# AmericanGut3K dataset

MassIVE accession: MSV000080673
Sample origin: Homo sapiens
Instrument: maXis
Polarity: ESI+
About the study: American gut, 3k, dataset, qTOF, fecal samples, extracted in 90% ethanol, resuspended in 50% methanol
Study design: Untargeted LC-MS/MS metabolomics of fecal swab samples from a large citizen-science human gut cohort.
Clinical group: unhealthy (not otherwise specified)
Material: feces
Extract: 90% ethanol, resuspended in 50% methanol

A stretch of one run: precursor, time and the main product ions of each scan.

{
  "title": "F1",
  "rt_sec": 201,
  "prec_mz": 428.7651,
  "data": [[384.2424, 611], [265.1634, 748], [243.1530, 1008], [221.1386, 1558], [206.1103, 611], [199.1277, 779], [177.1123, 5312], [155.1001, 3098], [146.0949, 1130], [133.0869, 8628], [131.0692, 718], [124.0800, 1832], [111.0739, 886], [103.0739, 687], [102.0668, 2871], [89.0598, 10000], [87.0415, 1405], [80.0522, 1023]]
}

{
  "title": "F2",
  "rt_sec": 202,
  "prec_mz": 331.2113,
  "data": [[331.2093, 10000], [329.2379, 228], [329.1962, 1111], [303.1041, 238], [298.1169, 238], [291.1331, 307], [265.0800, 268], [239.0839, 268], [216.1033, 258], [211.0700, 427], [204.0647, 218], [191.0157, 218], [170.8252, 347], [167.1025, 228], [162.9766, 238], [148.0764, 258], [146.0785, 218], [99.0464, 327]]
}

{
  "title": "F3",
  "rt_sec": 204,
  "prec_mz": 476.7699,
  "data": [[468.7509, 3215], [468.2386, 3660], [437.2454, 4465], [424.1797, 4197], [406.0937, 3035], [393.1027, 3215], [320.6859, 3572], [271.1092, 3215], [239.1084, 3572], [221.1429, 3840], [217.1102, 8750], [199.1294, 7319], [188.1071, 4553], [159.0538, 3660], [144.1617, 3660], [133.0873, 7144], [91.0762, 3481], [89.0602, 10000]]
}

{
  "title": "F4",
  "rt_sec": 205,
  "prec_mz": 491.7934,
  "data": [[484.2898, 1549], [483.7829, 4951], [483.2782, 10000], [481.3011, 1663], [480.7963, 1909], [472.2906, 1323], [298.1706, 1474], [254.1457, 2438], [232.1284, 1078], [221.1353, 1247], [210.1145, 2042], [188.1046, 4630], [177.1122, 5955], [166.0913, 5462], [144.0777, 2438], [133.0872, 7637], [89.0596, 8864], [87.0460, 1531]]
}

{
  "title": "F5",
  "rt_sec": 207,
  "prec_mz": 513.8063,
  "data": [[513.8008, 9951], [512.2454, 1951], [511.2651, 1635], [506.2863, 1757], [505.7952, 4365], [505.2942, 10000], [494.3047, 1659], [483.7735, 1659], [254.1445, 3391], [232.1340, 2073], [221.1390, 4951], [210.1175, 6440], [188.1045, 6270], [177.1120, 5879], [166.0873, 3635], [134.0882, 1561], [133.0855, 9316], [89.0592, 9048]]
}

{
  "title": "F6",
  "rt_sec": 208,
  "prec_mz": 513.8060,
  "data": [[513.8043, 3525], [505.7838, 3220], [505.2960, 8994], [503.3224, 1295], [494.3034, 1672], [462.2778, 1349], [276.1549, 1331], [254.1450, 2986], [232.1285, 1979], [221.1376, 2356], [210.1177, 4263], [188.1015, 1349], [177.1110, 3938], [166.0908, 1421], [144.0773, 1979], [133.0871, 10000], [89.0592, 6440], [80.0536, 2123]]
}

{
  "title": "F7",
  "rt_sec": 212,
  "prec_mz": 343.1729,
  "data": [[343.1741, 10000], [334.3569, 804], [332.3787, 580], [324.1063, 737], [281.1609, 603], [279.2217, 536], [270.0995, 536], [261.1252, 491], [219.1663, 603], [216.9830, 670], [194.9474, 469], [186.0537, 714], [182.9500, 491], [172.9505, 670], [159.0651, 759], [133.0813, 781], [108.0903, 648], [83.0834, 737]]
}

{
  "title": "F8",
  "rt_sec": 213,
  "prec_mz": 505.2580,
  "data": [[505.2576, 10000], [502.2751, 755], [475.2460, 778], [438.2301, 967], [409.4606, 707], [399.1212, 873], [379.2005, 1298], [376.9695, 1014], [361.1264, 1038], [359.9095, 731], [347.1309, 731], [338.8109, 849], [268.1438, 684], [267.1002, 707], [236.1229, 707], [221.1073, 1085], [163.0314, 802], [97.0274, 707]]
}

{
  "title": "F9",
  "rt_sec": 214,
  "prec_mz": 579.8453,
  "data": [[579.8398, 8848], [578.2972, 895], [571.8343, 4519], [571.3351, 5503], [569.3488, 938], [568.8424, 1343], [276.1575, 1705], [254.1429, 1002], [221.1402, 3477], [210.1172, 2345], [188.1037, 1556], [177.1134, 2047], [144.0775, 3411], [133.0854, 7290], [131.0694, 1578], [117.0895, 1215], [89.0602, 10000], [87.0423, 1365]]
}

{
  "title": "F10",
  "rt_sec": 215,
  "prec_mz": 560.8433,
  "data": [[309.1848, 1238], [265.1642, 2754], [243.1567, 1660], [221.1380, 7339], [199.1274, 3398], [177.1131, 5957], [168.1068, 948], [159.1071, 738], [155.0974, 2345], [134.0900, 909], [133.0874, 10000], [124.0808, 1567], [113.0593, 870], [111.0728, 856], [102.0669, 1555], [89.0605, 5981], [87.0462, 1608], [80.0557, 1752]]
}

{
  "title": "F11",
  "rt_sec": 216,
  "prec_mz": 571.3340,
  "data": [[569.6219, 1858], [569.3134, 2668], [527.8188, 1250], [515.3271, 1317], [274.1802, 1520], [265.1702, 1993], [254.1436, 2028], [222.1439, 2162], [221.1356, 4155], [210.1166, 1621], [177.1116, 2974], [166.0959, 2263], [155.0987, 1250], [144.0745, 1722], [140.0775, 1418], [133.0859, 10000], [89.0589, 5981], [87.0419, 1959]]
}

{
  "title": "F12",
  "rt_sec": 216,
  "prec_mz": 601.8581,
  "data": [[601.8608, 10000], [600.0748, 1150], [599.8929, 1605], [593.8502, 6528], [593.3513, 4773], [591.3614, 1541], [590.8638, 1519], [276.1605, 2539], [254.1477, 1237], [253.1361, 1301], [232.1274, 2690], [221.1416, 1996], [188.1106, 1215], [177.1125, 4556], [175.0993, 1237], [144.0766, 3601], [133.0873, 6245], [89.0599, 9263]]
}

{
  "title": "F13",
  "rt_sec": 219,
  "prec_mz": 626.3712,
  "data": [[624.3746, 595], [624.0338, 2769], [623.8767, 519], [623.0312, 10000], [622.0233, 396], [615.3607, 419], [542.0207, 318], [541.0152, 575], [476.9975, 369], [247.9359, 329], [245.9371, 606], [212.9135, 346], [199.1281, 475], [177.1141, 1427], [133.0855, 1267], [124.0803, 458], [89.0584, 1192], [87.0416, 316]]
}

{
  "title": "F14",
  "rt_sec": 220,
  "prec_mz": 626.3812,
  "data": [[624.0317, 3127], [623.8671, 385], [623.0306, 10000], [622.0311, 255], [615.3462, 257], [559.0199, 318], [541.0144, 742], [476.9880, 252], [394.9743, 252], [289.9429, 296], [265.1656, 414], [247.9345, 274], [243.1518, 540], [221.1380, 992], [177.1119, 2047], [133.0854, 2380], [102.0660, 281], [89.0593, 1713]]
}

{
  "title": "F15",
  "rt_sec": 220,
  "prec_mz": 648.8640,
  "data": [[648.8690, 10000], [646.8868, 2425], [646.3843, 3122], [645.8878, 4183], [637.8896, 1330], [637.3758, 1094], [309.1961, 740], [254.1447, 869], [232.1276, 945], [222.1421, 612], [221.1427, 729], [188.1021, 815], [177.1115, 1287], [166.0941, 805], [144.0769, 612], [134.0877, 547], [133.0857, 3166], [89.0586, 633]]
}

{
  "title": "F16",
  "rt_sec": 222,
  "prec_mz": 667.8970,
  "data": [[667.8956, 10000], [666.1472, 811], [665.4170, 2556], [659.8691, 873], [659.3901, 1102], [656.9055, 1621], [637.5193, 1143], [305.1576, 1164], [298.1703, 1372], [276.1501, 1081], [219.0701, 1019], [210.1193, 873], [177.1152, 2433], [173.0805, 853], [155.1001, 1455], [144.0788, 1892], [133.0854, 4844], [89.0590, 4968]]
}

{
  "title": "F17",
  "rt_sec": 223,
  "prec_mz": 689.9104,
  "data": [[689.9058, 10000], [687.9415, 2917], [687.4398, 2335], [682.4082, 1868], [681.8835, 3269], [681.4003, 2335], [622.0222, 2257], [521.4347, 1868], [265.1682, 2803], [221.1420, 2568], [220.9673, 2062], [188.1029, 1674], [177.1133, 7549], [144.0778, 2451], [133.0854, 8599], [97.0658, 1985], [89.0584, 3735], [80.0565, 1517]]
}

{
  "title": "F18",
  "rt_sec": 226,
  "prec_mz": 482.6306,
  "data": [[265.1661, 1754], [232.1290, 1048], [221.1391, 4214], [210.1209, 1594], [199.1278, 2961], [188.1069, 3076], [177.1128, 7178], [175.0984, 2004], [166.0941, 4441], [155.0995, 2893], [146.0940, 3098], [144.0767, 2551], [133.0856, 10000], [124.0806, 5469], [102.0667, 2573], [89.0596, 9409], [87.0424, 2164], [80.0542, 3188]]
}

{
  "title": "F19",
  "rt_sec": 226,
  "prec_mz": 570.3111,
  "data": [[570.3145, 10000], [552.3052, 1787], [552.2650, 1201], [511.3107, 2346], [510.2847, 3213], [492.2803, 2012], [472.3490, 1956], [465.2320, 1145], [463.2517, 2290], [412.3285, 2012], [273.2159, 1396], [255.2089, 2402], [250.1431, 1089], [188.0952, 1033], [165.0830, 978], [161.0982, 1592], [161.0593, 978], [155.1003, 1061]]
}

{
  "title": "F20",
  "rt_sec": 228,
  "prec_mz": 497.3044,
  "data": [[480.2861, 1063], [479.2758, 1212], [302.1798, 1001], [259.1529, 1174], [221.1410, 2756], [215.1291, 10000], [188.1037, 1050], [177.1119, 4165], [168.1108, 1137], [166.0919, 2671], [164.1039, 1063], [146.0943, 1447], [144.0768, 1990], [134.0888, 964], [133.0868, 5166], [124.0812, 2435], [102.0691, 1273], [89.0598, 4177]]
}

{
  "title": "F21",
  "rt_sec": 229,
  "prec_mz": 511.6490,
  "data": [[497.2931, 1802], [479.2907, 2137], [221.1406, 2030], [215.1284, 9360], [210.1166, 1130], [199.1238, 1938], [188.1068, 1405], [177.1129, 4060], [166.0894, 3772], [155.0971, 2581], [146.0941, 1649], [134.0908, 1267], [133.0867, 10000], [124.0806, 2336], [107.0675, 1160], [89.0584, 7910], [87.0439, 1863], [80.0549, 1481]]
}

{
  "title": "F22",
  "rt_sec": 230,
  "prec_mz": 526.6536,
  "data": [[265.1471, 1481], [243.1538, 1379], [221.1367, 2029], [215.1277, 3428], [210.1156, 2859], [199.1239, 1603], [188.1030, 2859], [177.1136, 8237], [166.0892, 2981], [155.0992, 1217], [146.0946, 2354], [144.0772, 4058], [133.0858, 9858], [131.0662, 1136], [124.0812, 1075], [102.0667, 3408], [89.0601, 10000], [80.0538, 2170]]
}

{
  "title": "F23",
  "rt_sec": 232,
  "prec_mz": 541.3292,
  "data": [[524.3161, 1719], [523.3042, 2991], [309.1928, 1316], [303.1770, 2512], [259.1547, 2302], [221.1415, 2496], [215.1273, 8354], [210.1183, 1704], [199.1267, 2527], [188.1040, 1884], [177.1120, 6309], [166.0917, 1554], [155.0984, 1420], [144.0772, 1929], [133.0848, 10000], [89.0599, 5742], [87.0460, 1989], [80.0543, 2137]]
}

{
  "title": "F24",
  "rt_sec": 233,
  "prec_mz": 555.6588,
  "data": [[555.6643, 2849], [541.3195, 2004], [276.1564, 3696], [265.1660, 2222], [232.1305, 5386], [221.1348, 3044], [216.1287, 2585], [215.1296, 7124], [199.1261, 3672], [188.1025, 4541], [177.1119, 10000], [166.0892, 3767], [146.0951, 3020], [144.0770, 3286], [133.0851, 8887], [124.0810, 5581], [102.0659, 4155], [89.0584, 8770]]
}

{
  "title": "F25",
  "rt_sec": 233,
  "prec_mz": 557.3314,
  "data": [[555.2924, 2334], [508.0504, 1450], [393.2087, 1647], [243.1436, 1720], [221.1351, 2358], [215.1300, 6191], [199.1256, 1523], [190.1219, 1523], [188.0992, 1621], [177.1124, 4915], [168.1078, 1868], [166.0933, 1647], [155.0985, 2383], [144.0743, 3833], [133.0873, 10000], [117.0942, 1302], [104.0428, 1523], [89.0589, 4741]]
}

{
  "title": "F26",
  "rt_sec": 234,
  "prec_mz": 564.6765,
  "data": [[287.1698, 1589], [265.1625, 1536], [243.1536, 938], [221.1381, 3235], [210.1150, 842], [199.1257, 2079], [188.1033, 1617], [177.1127, 8721], [175.0976, 1128], [166.0891, 1223], [155.0977, 3301], [134.0907, 883], [133.0868, 10000], [124.0820, 3057], [102.0672, 1888], [90.0634, 1589], [89.0584, 4985], [87.0422, 910]]
}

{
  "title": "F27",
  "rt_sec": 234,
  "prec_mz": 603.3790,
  "data": [[603.3794, 2151], [601.6792, 862], [601.3311, 1398], [601.0670, 458], [586.3544, 1180], [585.3497, 2158], [585.2797, 411], [567.3373, 2142], [435.2639, 427], [347.2067, 466], [303.1835, 1731], [285.1760, 450], [259.1538, 2174], [216.1308, 1375], [215.1286, 10000], [177.1111, 978], [133.0876, 1553], [89.0581, 854]]
}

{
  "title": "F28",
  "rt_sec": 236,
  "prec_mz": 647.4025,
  "data": [[647.4078, 2742], [644.0121, 594], [630.3730, 830], [629.3748, 1043], [611.3696, 1554], [347.2032, 454], [304.1776, 398], [303.1805, 931], [260.1613, 634], [259.1544, 1593], [233.0745, 415], [216.1289, 897], [215.1286, 10000], [197.1163, 465], [177.1117, 992], [133.0850, 797], [125.0984, 426], [89.0593, 853]]
}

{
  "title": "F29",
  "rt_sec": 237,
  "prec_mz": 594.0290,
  "data": [[592.3397, 1501], [561.0126, 1467], [441.2750, 1365], [431.2446, 1262], [287.1828, 2593], [265.1672, 1980], [243.1347, 1877], [221.1408, 3071], [219.1347, 1296], [199.1285, 4778], [178.1144, 1467], [177.1135, 9829], [175.0963, 1399], [155.1026, 3174], [144.0782, 1433], [133.0869, 10000], [102.0681, 4333], [89.0589, 9351]]
}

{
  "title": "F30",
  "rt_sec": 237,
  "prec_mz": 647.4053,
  "data": [[647.4067, 3627], [645.6111, 497], [643.9986, 783], [629.3782, 2237], [612.3639, 634], [611.3641, 2547], [479.2805, 522], [391.2333, 510], [303.1760, 1727], [259.1569, 2374], [241.1459, 758], [216.1339, 1802], [215.1284, 10000], [197.1194, 1193], [178.1153, 485], [133.1117, 559], [133.0865, 3627], [115.0762, 584]]
}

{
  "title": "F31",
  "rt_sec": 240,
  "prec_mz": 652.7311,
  "data": [[649.7397, 1210], [275.0031, 1066], [265.1639, 1326], [263.8032, 1124], [243.1495, 2710], [221.1400, 1499], [199.1256, 1499], [190.1188, 1989], [177.1147, 3113], [166.0917, 1470], [164.1030, 1239], [146.1001, 1038], [136.0897, 1038], [135.1025, 1527], [133.0855, 10000], [124.0808, 2421], [117.0910, 1527], [89.0584, 7695]]
}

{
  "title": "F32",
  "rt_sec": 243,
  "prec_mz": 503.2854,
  "data": [[503.2823, 10000], [447.6566, 663], [438.1440, 561], [401.0933, 867], [361.2608, 681], [331.9631, 663], [324.0832, 663], [265.1644, 646], [199.1345, 1003], [199.0821, 578], [177.1104, 936], [133.0840, 1038], [124.0804, 919], [107.0870, 681], [102.0682, 1207], [89.0600, 952], [81.0712, 578], [80.0548, 561]]
}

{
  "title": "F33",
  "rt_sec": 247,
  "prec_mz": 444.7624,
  "data": [[429.3208, 10000], [428.3128, 8071], [427.2552, 7471], [425.2739, 4458], [425.2241, 3613], [393.2056, 3977], [375.2323, 4216], [361.2112, 4216], [357.6727, 4458], [333.2086, 3613], [317.1787, 4097], [295.1517, 3613], [271.2096, 4700], [243.1445, 3977], [216.1339, 6265], [215.1301, 8315], [199.1004, 3977], [167.0710, 4216]]
}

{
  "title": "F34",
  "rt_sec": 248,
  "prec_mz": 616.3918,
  "data": [[616.3948, 6104], [558.0182, 3494], [540.0110, 4055], [477.9950, 3413], [393.9685, 9355], [331.9556, 4417], [289.9445, 5742], [285.9512, 3413], [269.9345, 5381], [267.9411, 5020], [254.9277, 3252], [247.9330, 8955], [246.9211, 5942], [245.9394, 10000], [243.9440, 6265], [229.1440, 9561], [228.9171, 3655], [89.0621, 3132]]
}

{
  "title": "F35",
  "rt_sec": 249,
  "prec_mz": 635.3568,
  "data": [[635.3635, 10000], [632.3874, 480], [622.0347, 524], [587.0533, 626], [535.3134, 670], [511.8037, 408], [487.6563, 451], [484.0605, 408], [459.1015, 408], [436.2208, 466], [365.9027, 408], [335.0153, 408], [330.2139, 437], [299.1738, 815], [276.1593, 408], [199.1326, 524], [89.0603, 1179], [80.0569, 393]]
}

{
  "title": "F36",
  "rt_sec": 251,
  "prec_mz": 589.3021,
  "data": [[589.3087, 10000], [587.2867, 2981], [586.3793, 1365], [586.0461, 1393], [466.2368, 3008], [465.2234, 8804], [464.2193, 5625], [447.2296, 2703], [421.2407, 2729], [406.2048, 2703], [393.2113, 1560], [392.1997, 1643], [348.2047, 2646], [347.1976, 2034], [346.1934, 6099], [333.1791, 3037], [199.1270, 1532], [133.0860, 1782]]
}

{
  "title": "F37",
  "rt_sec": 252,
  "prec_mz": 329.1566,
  "data": [[329.1575, 10000], [313.0965, 445], [307.8711, 522], [304.3409, 484], [297.1040, 464], [283.1793, 484], [283.1527, 1006], [266.1317, 657], [246.2406, 406], [223.9291, 464], [207.0746, 619], [191.1066, 464], [173.0773, 503], [172.9464, 774], [147.0929, 716], [133.0960, 657], [97.1035, 406], [77.0056, 425]]
}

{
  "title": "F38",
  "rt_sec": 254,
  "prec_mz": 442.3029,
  "data": [[440.2506, 930], [430.0711, 640], [428.3098, 504], [425.2733, 3257], [422.2722, 465], [377.0551, 581], [369.9276, 465], [337.2141, 543], [316.1934, 717], [254.1332, 620], [217.0794, 504], [174.1161, 601], [163.9594, 640], [144.1087, 1240], [143.1079, 10000], [133.0850, 562], [133.0136, 620], [87.0440, 601]]
}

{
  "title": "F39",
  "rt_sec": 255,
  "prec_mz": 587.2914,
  "data": [[587.2932, 10000], [558.0176, 1993], [466.2274, 3950], [465.2297, 7510], [464.2180, 7686], [463.2028, 5303], [462.2016, 9360], [419.2255, 1957], [406.2112, 2668], [390.1823, 2313], [362.2194, 2242], [348.2108, 2456], [347.1931, 2491], [346.1917, 6514], [343.1668, 2170], [333.1803, 3311], [224.1285, 2527], [187.0986, 1815]]
}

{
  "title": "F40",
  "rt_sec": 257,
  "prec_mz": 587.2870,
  "data": [[587.2928, 10000], [465.2263, 4780], [464.2164, 7285], [463.2186, 2103], [462.2011, 1472], [421.2447, 2352], [406.2096, 1224], [404.1934, 2065], [390.1797, 1549], [360.2061, 1492], [348.2098, 1300], [346.1900, 3557], [344.1746, 2352], [333.1883, 1185], [331.1662, 1951], [316.1489, 1185], [221.1360, 1281], [133.0838, 1338]]
}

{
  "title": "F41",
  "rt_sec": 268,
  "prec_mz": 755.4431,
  "data": [[755.4395, 10000], [752.4950, 1543], [752.4431, 874], [730.9451, 771], [716.6931, 771], [572.6099, 1028], [396.2335, 1080], [385.0941, 823], [373.1355, 848], [348.1981, 771], [341.2057, 745], [297.1199, 823], [177.1662, 1003], [176.1207, 1028], [172.9990, 797], [170.0014, 848], [131.0826, 797], [87.0483, 1182]]
}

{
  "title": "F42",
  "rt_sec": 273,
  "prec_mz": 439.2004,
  "data": [[437.2400, 8301], [436.7591, 5252], [398.2690, 9323], [391.2972, 4744], [379.1782, 8135], [378.9786, 8812], [297.2581, 5252], [292.9227, 4237], [247.0501, 4914], [243.1589, 4237], [205.0750, 5252], [177.1320, 10000], [177.1017, 4068], [165.1331, 4068], [158.1153, 4575], [135.0818, 8301], [133.9626, 5763], [131.0865, 4068]]
}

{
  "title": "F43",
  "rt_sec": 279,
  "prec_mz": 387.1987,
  "data": [[387.2007, 10000], [385.1737, 599], [371.2511, 510], [367.0087, 421], [353.2478, 370], [352.8577, 382], [343.9812, 408], [342.1960, 382], [341.1921, 1223], [335.2322, 344], [301.2118, 370], [265.0061, 599], [183.0683, 421], [169.1050, 408], [168.0724, 331], [165.1582, 395], [98.1060, 649], [91.9507, 331]]
}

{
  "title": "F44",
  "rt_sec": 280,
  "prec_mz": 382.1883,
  "data": [[382.1889, 5734], [380.1901, 1586], [361.8823, 1341], [349.0267, 1423], [334.9550, 1179], [323.1479, 2073], [321.1662, 10000], [261.1451, 4837], [203.1284, 2358], [201.1301, 1504], [161.1240, 1098], [123.0644, 1057], [121.1036, 6707], [119.0875, 2561], [114.9668, 1138], [109.1019, 1341], [95.0835, 2115], [87.0455, 5773]]
}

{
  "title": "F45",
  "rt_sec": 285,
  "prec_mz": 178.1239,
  "data": [[178.1230, 10000], [167.0234, 676], [166.0802, 536], [159.9662, 746], [156.9709, 536], [155.9796, 909], [151.0739, 396], [119.0479, 1189], [100.0746, 629], [79.0180, 699]]
}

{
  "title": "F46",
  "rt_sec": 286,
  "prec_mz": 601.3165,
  "data": [[601.3182, 10000], [599.2787, 2090], [598.6640, 876], [598.2389, 1074], [573.5313, 876], [428.8987, 904], [367.1538, 904], [355.2178, 932], [299.1253, 1102], [277.1384, 847], [245.1697, 961], [221.1492, 1130], [197.9965, 989], [185.1306, 932], [107.0870, 847], [89.0592, 1497], [87.0457, 989], [83.0845, 989]]
}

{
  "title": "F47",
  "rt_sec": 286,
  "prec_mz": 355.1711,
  "data": [[353.2682, 8438], [353.1382, 7188], [337.2365, 10000], [325.0779, 5938], [322.2725, 5312], [303.8910, 5312], [293.1556, 6562], [242.1284, 10000], [219.1331, 6250], [185.0208, 5312], [175.1136, 9375], [171.0755, 7812], [134.9854, 7188], [121.0965, 7812], [115.0776, 7188], [107.0116, 9375], [95.0865, 9688], [93.0694, 8125]]
}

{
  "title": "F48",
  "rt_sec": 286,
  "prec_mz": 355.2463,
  "data": [[355.2458, 10000], [353.2351, 231], [353.1580, 219], [337.2526, 270], [337.1917, 309], [331.0126, 475], [324.6686, 399], [297.0545, 231], [295.1602, 373], [289.1264, 309], [263.1162, 334], [252.1994, 373], [218.1104, 219], [115.0764, 270], [93.0356, 463]]
}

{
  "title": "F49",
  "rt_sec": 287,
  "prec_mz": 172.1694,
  "data": [[172.1707, 10000], [155.9762, 539], [150.9491, 453], [149.9416, 410], [148.9773, 539], [131.9325, 991], [97.0626, 431], [95.0141, 410], [88.0760, 690]]
}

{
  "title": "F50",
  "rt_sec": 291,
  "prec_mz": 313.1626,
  "data": [[313.1640, 10000], [311.2231, 430], [291.8141, 448], [266.9183, 358], [263.9000, 627], [249.9062, 627], [245.1330, 394], [238.1147, 412], [212.1778, 466], [209.1182, 1416], [203.1745, 412], [195.1276, 591], [163.1770, 645], [155.9750, 341], [145.0442, 520], [131.0807, 430]]
}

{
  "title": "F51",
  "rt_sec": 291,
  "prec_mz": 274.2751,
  "data": [[274.2756, 10000], [256.2660, 1240], [256.1465, 901], [255.1028, 535], [211.9435, 479], [205.9760, 704], [196.1844, 1099], [189.0957, 986], [128.0287, 760], [117.0589, 760], [113.9640, 620], [89.0800, 1014], [88.0747, 732]]
}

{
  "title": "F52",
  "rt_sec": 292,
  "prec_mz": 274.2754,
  "data": [[274.2768, 10000], [256.2648, 875], [256.2091, 758], [244.1245, 496], [232.9401, 1108], [230.2517, 787], [221.8915, 991], [201.0787, 554], [170.9117, 699], [150.1009, 787], [99.9844, 875]]
}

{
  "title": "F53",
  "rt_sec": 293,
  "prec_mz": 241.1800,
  "data": [[241.1824, 10000], [238.0563, 920], [223.1299, 1088], [207.0524, 963], [195.1223, 753], [195.0994, 1255], [182.1614, 2092], [182.0299, 963], [181.1621, 1046], [169.1926, 670], [152.1540, 753], [152.1212, 1255], [141.1282, 4978], [109.0649, 837], [96.0867, 1046], [81.0684, 1255]]
}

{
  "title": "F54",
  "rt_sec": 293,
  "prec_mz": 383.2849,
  "data": [[366.2549, 292], [365.2506, 859], [239.1516, 106], [173.1429, 167], [172.1427, 1022], [171.1388, 10000], [133.0869, 114], [89.0590, 221]]
}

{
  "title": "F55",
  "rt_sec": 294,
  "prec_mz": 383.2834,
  "data": [[366.2589, 198], [365.2563, 1216], [343.1298, 305], [277.1958, 122], [172.1419, 1082], [171.1385, 10000], [147.1186, 124], [122.1060, 114], [89.0588, 183]]
}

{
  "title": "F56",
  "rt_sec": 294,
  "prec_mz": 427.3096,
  "data": [[427.3066, 250], [410.2873, 522], [409.2807, 1499], [177.1122, 144], [173.1505, 127], [172.1405, 1382], [171.1390, 10000], [133.0874, 204], [89.0582, 115]]
}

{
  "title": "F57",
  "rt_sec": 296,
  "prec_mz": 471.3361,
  "data": [[471.3425, 303], [455.3119, 110], [454.3128, 453], [453.3059, 1913], [177.1134, 151], [172.1417, 915], [171.1386, 10000], [133.0861, 273], [89.0587, 286]]
}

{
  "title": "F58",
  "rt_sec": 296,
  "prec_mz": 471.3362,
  "data": [[471.3358, 392], [455.3107, 140], [454.3120, 489], [453.3069, 1541], [177.1138, 139], [172.1418, 884], [171.1387, 10000], [133.0869, 278], [89.0591, 251]]
}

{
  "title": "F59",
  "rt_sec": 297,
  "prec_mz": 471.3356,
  "data": [[471.3351, 439], [454.3102, 502], [453.3063, 1652], [177.1106, 150], [173.1438, 131], [172.1424, 1080], [171.1386, 10000], [133.0856, 444], [89.0587, 222]]
}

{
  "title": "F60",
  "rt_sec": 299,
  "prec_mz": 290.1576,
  "data": [[290.1561, 10000], [277.1084, 669], [251.0810, 2043], [251.0449, 488], [233.0703, 796], [225.0642, 832], [218.1004, 2261], [207.0528, 1121], [196.0846, 524], [189.0478, 579], [183.0855, 651], [171.1390, 2261], [163.0261, 1375], [161.0657, 1049], [145.0239, 452], [139.0480, 615], [118.9990, 470], [84.9555, 579]]
}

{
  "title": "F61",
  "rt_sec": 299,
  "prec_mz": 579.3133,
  "data": [[579.3140, 10000], [577.3177, 4585], [532.0657, 435], [519.3371, 344], [517.2692, 324], [513.2144, 516], [496.2249, 344], [490.2581, 334], [484.2935, 516], [415.2581, 466], [409.1821, 354], [369.8817, 455], [293.0656, 354], [268.1418, 354], [257.0683, 395], [238.9684, 425], [212.8644, 314], [121.1012, 374]]
}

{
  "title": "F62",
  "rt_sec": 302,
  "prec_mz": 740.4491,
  "data": [[740.4497, 10000], [737.4965, 161], [595.3369, 404], [172.1422, 192], [171.1374, 221]]
}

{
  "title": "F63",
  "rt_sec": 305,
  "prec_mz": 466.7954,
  "data": [[411.1598, 777], [392.2404, 952], [391.1439, 1454], [390.2433, 977], [348.1322, 802], [347.1898, 977], [210.1234, 1053], [181.1627, 752], [177.1091, 1178], [172.9783, 852], [172.1430, 2230], [171.1388, 10000], [166.0903, 802], [133.0840, 1103], [132.0896, 777], [120.0827, 802], [95.0483, 1003], [89.0576, 827]]
}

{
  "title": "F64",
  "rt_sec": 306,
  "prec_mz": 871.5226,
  "data": [[871.5286, 10000], [868.5809, 1250], [811.3394, 741], [809.6744, 880], [770.5718, 695], [731.5029, 695], [680.4426, 764], [564.2009, 787], [546.4876, 810], [443.1946, 741], [314.0338, 1019], [280.1026, 695], [193.0470, 787], [173.1380, 995], [171.1393, 695], [149.1025, 787], [145.0997, 810], [144.0743, 741]]
}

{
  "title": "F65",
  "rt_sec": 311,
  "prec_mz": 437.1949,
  "data": [[437.1944, 10000], [432.1752, 711], [431.1310, 588], [430.1414, 711], [415.7917, 453], [414.1703, 515], [410.1599, 453], [409.1479, 380], [406.0723, 392], [395.9331, 453], [391.1408, 797], [379.2211, 417], [339.1565, 441], [303.0260, 356], [241.1992, 404], [120.9666, 343], [99.0455, 392], [87.0468, 343]]
}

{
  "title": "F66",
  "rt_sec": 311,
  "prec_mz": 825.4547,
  "data": [[779.4177, 1038], [759.4042, 528], [723.3954, 528], [650.8401, 492], [638.6290, 510], [500.7167, 547], [445.2311, 984], [445.1588, 710], [438.1957, 3462], [437.1929, 10000], [413.2644, 528], [330.9129, 510], [297.1098, 455], [277.1834, 601], [271.2432, 619], [181.0949, 474], [166.0928, 692], [163.1114, 692]]
}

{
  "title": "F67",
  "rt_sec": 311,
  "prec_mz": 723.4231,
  "data": [[721.4392, 898], [721.2961, 1013], [702.2878, 650], [607.2802, 822], [437.1938, 1033], [435.2397, 765], [429.2576, 784], [414.2744, 1567], [413.2616, 4397], [412.2649, 880], [411.2502, 10000], [373.2855, 861], [350.2163, 726], [254.1529, 898], [145.0885, 669], [117.0693, 688], [85.9899, 726], [81.0374, 898]]
}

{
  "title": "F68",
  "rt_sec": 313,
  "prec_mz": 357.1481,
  "data": [[357.1473, 10000], [341.2450, 718], [315.1841, 898], [314.1907, 688], [313.2134, 898], [303.2707, 778], [299.0966, 898], [261.1431, 718], [188.0306, 688], [187.1582, 898], [183.1131, 808], [171.0807, 778], [168.0928, 688], [157.1093, 1227], [119.0776, 988], [113.0604, 808], [101.0565, 988], [78.0042, 869]]
}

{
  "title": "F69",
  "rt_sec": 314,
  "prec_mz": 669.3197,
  "data": [[669.3154, 2467], [589.3728, 840], [574.7834, 682], [556.2231, 709], [369.1563, 709], [358.1569, 3779], [357.8817, 892], [357.1493, 10000], [343.1390, 2861], [340.2834, 997], [254.9054, 787], [243.1494, 814], [221.1468, 866], [194.1246, 682], [181.1206, 709], [156.9988, 1155], [135.0216, 787], [117.0891, 1076]]
}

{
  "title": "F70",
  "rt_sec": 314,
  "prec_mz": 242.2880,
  "data": [[242.2861, 10000], [207.1364, 468], [200.9058, 419], [181.1602, 566], [173.9858, 862], [123.1171, 616], [85.0988, 1059], [85.0623, 419]]
}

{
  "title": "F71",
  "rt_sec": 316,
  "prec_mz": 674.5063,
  "data": [[674.5087, 10000], [663.0047, 1912], [658.4849, 2695], [657.4916, 2451], [648.3157, 1666], [643.8705, 2009], [465.3581, 1715], [408.3127, 2009], [358.1506, 2108], [357.1474, 8530], [344.1374, 2108], [343.1340, 4509], [342.1882, 1666], [335.2079, 2009], [209.0852, 2108], [191.1105, 2009], [177.1136, 2646], [117.0906, 7256]]
}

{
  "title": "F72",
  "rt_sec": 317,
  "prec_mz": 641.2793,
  "data": [[641.2838, 10000], [639.2972, 4583], [582.2532, 958], [581.2542, 2788], [580.2932, 592], [579.2780, 2195], [521.2446, 1167], [519.2582, 1394], [461.2140, 1428], [401.2364, 819], [341.1740, 662], [339.1913, 732], [261.1789, 801], [199.1509, 3711], [185.1401, 854], [157.0997, 941], [147.1140, 610], [131.0817, 645]]
}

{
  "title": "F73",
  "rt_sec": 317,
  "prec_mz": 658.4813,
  "data": [[658.4759, 927], [656.2972, 498], [655.3306, 1355], [609.8679, 553], [391.2504, 540], [367.2703, 609], [358.1445, 1176], [357.1511, 913], [343.1349, 789], [309.2286, 719], [291.2161, 2158], [234.1766, 1729], [233.1766, 2781], [176.1375, 1107], [175.1335, 7026], [135.0980, 830], [117.0911, 10000], [101.0941, 982]]
}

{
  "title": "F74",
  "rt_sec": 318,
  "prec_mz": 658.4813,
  "data": [[658.4799, 571], [403.3189, 773], [394.1522, 608], [358.1479, 773], [357.1568, 1142], [350.6513, 663], [349.2558, 1400], [346.1337, 608], [343.1404, 1013], [309.2300, 1050], [291.2205, 2615], [233.1742, 2927], [176.1380, 1565], [175.1341, 10000], [157.1212, 534], [118.0933, 994], [117.0906, 9741], [80.0546, 681]]
}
